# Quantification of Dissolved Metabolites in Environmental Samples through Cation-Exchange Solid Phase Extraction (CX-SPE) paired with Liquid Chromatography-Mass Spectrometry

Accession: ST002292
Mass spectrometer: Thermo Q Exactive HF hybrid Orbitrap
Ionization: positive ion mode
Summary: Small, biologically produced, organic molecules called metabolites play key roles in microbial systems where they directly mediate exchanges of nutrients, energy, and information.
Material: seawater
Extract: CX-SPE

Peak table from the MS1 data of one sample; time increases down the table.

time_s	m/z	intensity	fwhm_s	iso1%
663	277.199	1.9e4	128	-
664	274.996	3.5e4	10	-
664	177.087	3.5e4	15	-
664	155.043	2.2e4	15	-
664	135.055	2.0e4	64	-
665	130.050	1.1e5	22	-
665	117.055	3.6e4	9	-
665	140.057	2.7e4	110	-
665	79.042	2.0e4	114	-
666	169.058	2.1e4	19	-
667	84.045	4.7e4	27	-
667	179.065	3.5e4	100	-
667	112.040	2.2e4	103	-
667	216.096	2.1e4	32	-
667	243.109	1.8e4	10	-
667	250.178	1.7e4	42	-
668	112.095	2.1e4	10	-
668	170.129	1.9e4	8	-
668	86.072	1.9e4	35	-
669	169.022	2.5e4	12	-
669	198.149	1.7e4	36	-
670	245.113	6.3e4	12	-
670	205.118	3.1e4	14	-
670	164.093	2.0e4	17	-
670	430.023	1.9e4	134	-
670	202.180	1.7e4	36	-
670	322.910	1.7e4	29	-
671	106.053	4.5e4	76	-
672	209.154	2.1e4	18	-
672	131.126	1.7e4	68	-
673	532.440	2.0e4	39	-
674	64.016	1.2e5	296	-
674	198.060	2.2e4	6	-
674	159.113	2.1e4	29	-
675	142.080	5.0e4	8	-
675	116.082	4.5e4	8	-
675	139.098	4.2e4	19	-
675	144.113	4.1e4	17	-
675	130.134	3.8e4	14	-
675	155.093	3.7e4	17	-
